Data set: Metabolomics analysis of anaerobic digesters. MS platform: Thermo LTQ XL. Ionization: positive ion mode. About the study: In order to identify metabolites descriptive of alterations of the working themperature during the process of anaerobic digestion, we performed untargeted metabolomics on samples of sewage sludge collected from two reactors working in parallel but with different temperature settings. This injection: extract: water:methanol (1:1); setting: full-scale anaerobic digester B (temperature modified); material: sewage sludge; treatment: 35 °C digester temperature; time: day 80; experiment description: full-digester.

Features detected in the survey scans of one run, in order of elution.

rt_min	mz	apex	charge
6.49	274.260	6.6e4	-
6.49	286.273	6.1e4	1
6.49	368.425	4.7e4	1
6.49	274.295	4.0e4	-
6.49	274.302	3.4e4	2
6.49	274.312	2.0e4	-
6.49	274.221	1.2e4	-
6.49	435.249	9.1e3	-
6.50	284.098	5.9e4	1
6.50	274.217	1.3e4	-
6.50	580.416	9.7e3	-
6.52	101.071	3.9e5	-
6.52	342.372	2.4e4	-
6.53	520.331	5.3e4	1
6.53	272.258	5.3e4	1
6.53	518.315	1.5e4	-
6.55	276.277	2.1e4	-
6.55	274.339	2.0e4	-
6.55	274.369	8.4e3	-
6.56	318.279	2.5e4	-
6.56	330.311	1.6e4	-
6.56	701.510	1.2e4	-
6.56	104.992	1.0e4	-
6.56	114.892	8.1e3	-
6.58	275.271	5.3e4	-
6.58	731.033	9.4e3	-
6.58	459.350	8.5e3	-
6.59	101.071	3.5e5	-
6.59	258.242	3.1e5	1
6.59	274.288	5.2e4	-
6.59	672.489	2.2e4	-
6.59	643.969	2.0e4	-
6.59	316.295	1.9e4	-
6.59	274.300	1.3e4	-
6.62	246.242	9.1e4	-
6.64	614.948	2.4e4	2
6.64	286.118	1.5e4	-
6.64	306.264	1.5e4	-
6.64	702.010	1.3e4	-
6.65	60.044	3.0e5	-
6.65	585.425	5.6e4	2
6.65	643.468	2.4e4	-
6.65	112.896	2.2e4	-
6.65	672.991	1.6e4	-
6.67	284.331	2.3e4	-
6.67	247.246	1.6e4	-
6.67	537.847	1.3e4	2
6.67	207.159	1.0e4	-
6.67	194.651	8.0e3	-
6.68	242.284	1.2e5	1
6.68	556.405	6.1e4	2
6.68	614.447	4.0e4	-
6.68	313.154	1.2e4	-
6.70	527.383	5.8e4	2
6.71	362.326	5.4e4	-
6.71	498.363	3.9e4	2
6.71	590.425	9.0e3	-
6.71	256.257	8.6e3	-
6.71	251.069	8.0e3	-
6.73	469.342	8.3e3	-
6.74	260.222	1.2e4	-
6.74	489.848	1.0e4	-
6.76	499.366	1.5e4	-
6.76	557.256	8.1e3	-
6.77	330.336	3.9e4	1
6.77	325.227	1.9e4	-
6.77	578.418	1.7e4	-
6.77	438.378	1.2e4	-
6.77	607.438	1.1e4	2
6.77	111.066	1.1e4	-
6.77	636.459	1.0e4	2
6.79	60.044	3.2e5	-
6.79	214.252	4.1e4	-
6.79	320.294	3.2e4	-
6.79	549.396	1.6e4	-
6.79	363.330	1.4e4	-
6.79	316.320	9.1e3	-
6.79	170.128	9.0e3	-
6.79	393.247	8.1e3	-
6.80	64.015	1.5e5	-
6.80	228.268	6.9e4	1
6.80	562.342	1.4e4	-
6.82	176.139	2.1e4	-
6.82	520.375	1.6e4	-
6.82	746.527	1.0e4	-
6.82	212.212	9.2e3	-
6.83	165.113	5.4e4	-
6.83	218.211	4.6e4	-
6.83	536.326	1.7e4	-
6.83	275.271	1.2e4	-
6.83	429.318	1.1e4	-
6.85	564.357	5.6e4	1
6.85	585.286	2.2e4	-
6.85	69.044	2.1e4	-
6.85	630.442	1.9e4	1
6.85	688.484	1.7e4	1
6.85	491.355	1.2e4	-
6.85	569.313	1.0e4	-
6.85	215.256	9.9e3	-
6.86	60.044	4.0e5	-
6.86	64.015	2.1e5	-
6.86	165.109	4.0e4	-
6.86	372.347	2.7e4	-
6.86	459.350	1.3e4	-
6.88	247.209	1.8e4	-
6.88	286.310	1.4e4	-
6.88	102.074	1.3e4	-
6.88	117.113	9.1e3	-
6.88	476.306	8.8e3	-
6.89	200.237	1.9e5	1
6.89	356.352	2.6e4	-
6.89	102.074	1.4e4	-
6.89	624.943	1.0e4	-
6.91	278.211	2.2e4	-
6.91	337.125	1.6e4	-
6.91	96.921	1.6e4	-
6.91	588.407	1.1e4	-
6.92	246.206	1.1e5	-
6.92	260.258	2.5e4	-
6.92	580.352	2.0e4	-
6.92	345.188	1.4e4	-
6.94	572.398	2.0e4	-
6.94	482.404	1.2e4	-
6.95	258.279	5.3e4	1
6.95	268.097	2.1e4	-
6.97	186.221	1.5e5	-
6.97	358.367	2.2e4	-
6.97	262.201	1.0e4	-
6.98	571.409	9.8e3	-
6.98	519.312	8.6e3	-
6.98	114.091	8.2e3	-
6.99	146.093	9.2e3	-
7.01	230.243	5.3e4	1
7.01	230.253	4.9e4	1
7.01	59.059	1.8e4	-
7.01	503.376	1.5e4	-
7.01	316.196	1.3e4	-
7.01	455.348	9.2e3	-
7.01	230.349	8.9e3	-
7.02	112.895	2.0e4	-
7.02	187.224	1.4e4	-
7.02	513.367	1.2e4	-
7.02	325.073	1.1e4	-
7.02	288.117	1.0e4	-
7.02	542.891	8.8e3	-
7.04	79.989	2.3e5	-
7.04	514.357	1.6e4	-
7.05	334.295	7.6e4	1
7.05	461.272	1.3e4	-
7.05	456.315	1.3e4	-
7.07	403.229	2.7e4	-
7.07	286.118	1.5e4	-
7.07	463.301	1.1e4	-
7.07	302.268	1.0e4	-
7.08	288.253	1.4e5	-
7.08	629.313	2.8e4	-
7.08	321.151	1.7e4	-
7.08	482.404	9.9e3	-
7.10	60.044	4.0e5	-
7.10	140.001	3.3e4	-
7.11	165.109	4.4e4	-
7.11	202.216	1.1e4	-
7.11	334.274	1.0e4	-
7.13	608.383	6.1e4	-
7.13	526.429	1.1e4	-
7.14	398.274	1.5e4	-
7.14	320.118	1.1e4	-
7.14	378.238	9.7e3	-
7.14	323.206	9.7e3	-
7.14	207.159	8.4e3	-
7.16	79.989	3.1e5	-
7.16	546.399	2.1e4	-
7.16	755.431	9.5e3	-
7.17	130.158	1.8e5	-
7.17	392.221	1.6e4	-
7.17	303.141	1.5e4	-
7.17	419.276	1.4e4	-
7.17	340.238	1.2e4	-
7.19	286.273	1.4e5	1
7.20	289.256	2.9e4	-
7.20	59.061	1.4e4	-
7.20	346.331	9.7e3	-
7.20	590.424	9.4e3	-
7.22	287.116	7.0e4	-
7.22	298.185	6.4e4	-
7.22	345.188	4.2e4	-
7.22	325.071	1.0e4	-
7.22	267.172	8.1e3	-
7.25	319.115	7.3e4	1
7.25	165.109	5.2e4	-
7.26	79.989	2.9e5	-
7.26	118.086	2.1e4	-
7.26	306.263	1.3e4	-
7.26	131.162	1.2e4	-
7.29	360.236	9.4e4	-
7.29	56.049	8.5e3	-
7.31	60.044	3.8e5	-
7.31	624.379	1.8e4	-
7.31	325.073	1.3e4	-
7.32	652.411	3.8e4	1
7.32	361.229	2.6e4	-
7.32	606.368	1.2e4	-
7.32	228.232	1.1e4	-
7.34	279.170	4.6e4	-
7.34	459.350	1.0e4	-
7.35	717.467	3.7e5	1
7.35	64.015	2.2e5	-
7.35	340.259	1.0e5	2
7.35	673.340	2.3e4	-
7.35	287.146	2.2e4	-
7.35	360.737	2.2e4	-
7.35	739.571	1.8e4	-
7.35	66.149	1.1e4	-
7.35	326.067	1.1e4	-
7.37	698.986	1.8e4	-
7.37	194.651	8.4e3	-
7.38	81.987	1.9e4	-
7.38	679.485	1.8e4	-
7.38	164.106	1.5e4	-
7.38	265.164	8.4e3	-
7.39	79.989	3.1e5	-
7.39	358.269	1.7e4	-
7.39	399.357	1.5e4	-
7.39	274.237	1.3e4	-
7.39	265.154	1.2e4	-
7.39	567.327	9.4e3	-
7.41	703.499	1.1e5	1
7.41	165.109	5.3e4	-
7.41	698.485	1.9e4	1
7.41	250.179	1.7e4	-
7.41	755.430	1.5e4	-
7.41	260.222	1.4e4	-
7.41	258.242	1.4e4	-
7.41	389.213	1.2e4	-
7.41	199.180	1.0e4	-
7.41	608.383	9.3e3	-
7.42	503.376	9.6e3	-
7.44	258.278	1.1e4	-
7.45	737.564	1.2e5	-
7.47	123.091	3.0e5	-
7.47	753.435	3.6e4	1
7.47	704.502	1.7e4	-
7.47	158.012	1.1e4	-
7.47	720.469	8.0e3	-
7.48	717.366	1.3e4	-
7.48	207.159	1.2e4	-
7.50	164.106	2.1e4	-
7.50	359.241	1.6e4	-
7.50	104.992	1.4e4	-
7.50	435.250	1.2e4	-
7.50	158.996	1.1e4	-
7.50	359.223	1.1e4	-
7.53	197.164	1.1e4	-
7.53	697.440	9.4e3	-
7.54	60.044	3.8e5	-
7.54	378.321	1.5e4	-
7.54	668.406	1.3e4	-
7.56	463.301	1.3e4	-
7.57	165.109	6.3e4	-
7.57	155.154	2.5e4	-
7.57	247.209	1.8e4	-
7.57	262.201	1.2e4	-
7.57	328.320	1.0e4	-
7.57	455.348	8.1e3	-
7.59	738.568	4.9e4	-
7.59	696.437	2.7e4	-
7.59	330.336	1.2e4	-
7.59	391.284	1.1e4	-
7.60	331.172	2.5e4	-
7.60	380.253	1.6e4	-
7.60	105.042	1.2e4	-
7.60	482.404	1.0e4	-
7.62	79.989	3.6e5	-
7.62	178.133	1.2e4	-
7.62	289.096	1.0e4	-
7.63	64.015	2.6e5	-
7.63	590.425	1.3e4	-
7.63	679.488	1.1e4	-
7.63	146.980	1.0e4	-
7.65	161.107	1.4e4	-
7.65	286.106	8.4e3	-
7.66	164.106	2.5e4	-
7.66	268.097	1.7e4	-
7.66	101.069	1.3e4	-
7.66	144.080	9.9e3	-
7.66	438.378	8.4e3	-
7.68	165.109	7.3e4	1
7.68	343.295	9.9e3	-
7.71	370.179	2.5e4	-
7.71	81.987	2.1e4	-
7.72	64.015	2.5e5	-
7.74	379.248	3.7e4	2
7.74	389.713	1.8e4	2
7.74	740.464	1.6e4	-
7.74	111.091	1.1e4	-
7.74	325.071	1.1e4	-
7.75	344.254	2.4e4	-
7.75	370.735	1.5e4	-
7.75	761.394	1.2e4	-
7.75	285.289	9.6e3	-
7.75	232.190	9.5e3	-
7.75	199.180	9.1e3	-
7.77	246.206	1.2e5	-
7.77	104.992	1.5e4	-
7.77	286.121	1.0e4	-
7.78	112.895	1.9e4	-
7.78	83.060	1.2e4	-
7.78	146.093	1.1e4	-
7.80	165.109	8.8e4	-
7.80	287.116	8.5e4	-
7.80	419.276	1.5e4	-
7.80	212.086	9.1e3	-
7.81	136.939	3.0e4	-
7.83	64.015	3.0e5	-
7.83	225.134	8.7e3	-
7.84	265.154	1.4e4	-
7.84	326.066	1.4e4	-
7.84	124.086	1.3e4	-
7.84	247.143	1.2e4	-
7.84	60.057	1.0e4	-
7.86	176.139	4.4e4	-
7.86	104.107	1.1e4	-
7.86	204.141	8.5e3	-
7.87	286.118	2.1e4	-
7.87	356.352	1.3e4	-
7.87	392.748	9.1e3	-
7.89	401.261	5.6e4	2
7.89	784.488	1.2e4	-
7.90	81.044	1.1e4	-
7.90	207.158	8.9e3	-
7.92	411.726	3.2e4	2
7.92	164.113	3.0e4	-
7.92	101.073	1.7e4	-
7.92	95.060	1.1e4	-
7.92	69.044	1.0e4	-
7.92	368.751	9.6e3	-
7.92	77.071	8.0e3	-
7.93	79.989	4.0e5	-
7.93	263.142	2.1e4	-
7.93	178.122	2.1e4	-
7.93	109.075	2.0e4	-
7.93	114.091	1.4e4	-
7.93	325.072	1.2e4	-
7.93	164.117	1.0e4	-
7.93	422.191	9.2e3	-
7.93	114.892	9.0e3	-
7.95	165.109	9.2e4	-
7.95	180.138	2.3e4	-
7.95	398.002	1.0e4	-
7.95	366.202	9.6e3	-
7.96	267.170	1.5e4	-
7.99	60.044	3.6e5	-
7.99	326.066	1.1e4	-
7.99	364.091	9.5e3	-
8.01	245.186	1.8e5	1
8.01	199.039	1.7e4	-
8.01	380.300	1.2e4	-
8.01	155.087	9.4e3	-
8.02	112.896	1.8e4	-
8.02	109.076	1.7e4	-
8.02	387.246	1.5e4	-
8.02	390.765	1.2e4	-
8.02	435.250	1.2e4	-
8.02	201.026	1.0e4	-
8.02	101.069	8.4e3	-
8.04	79.989	3.8e5	-
8.04	287.116	8.9e4	-
8.04	433.739	3.3e4	2
8.04	123.089	2.4e4	-
8.04	286.107	1.5e4	-
8.04	429.306	9.0e3	-
8.05	472.315	9.3e4	2
8.05	483.311	2.7e4	2
8.05	475.324	1.8e4	2
8.07	453.343	2.3e5	2
8.07	164.107	3.5e4	-
8.07	253.085	2.2e4	-
8.07	268.098	1.8e4	-
8.07	101.072	1.7e4	-
8.08	423.274	5.9e4	2
8.08	123.089	2.0e4	-
8.08	464.333	2.0e4	2
8.08	295.165	1.8e4	-
8.08	402.314	1.6e4	-
8.08	463.302	1.5e4	-
8.08	500.379	1.1e4	-
8.08	412.777	1.1e4	-
8.08	415.291	1.1e4	-
8.09	120.966	2.9e4	-
8.09	100.112	1.2e4	-
8.11	202.180	4.8e4	-
8.11	81.987	2.4e4	-
8.12	334.274	9.0e3	-
8.14	268.104	9.2e3	-
8.17	316.223	2.1e4	-
8.17	112.895	1.9e4	-
8.17	146.094	1.3e4	-
8.17	97.076	1.2e4	-
8.17	480.279	9.0e3	-
8.17	203.183	8.1e3	-
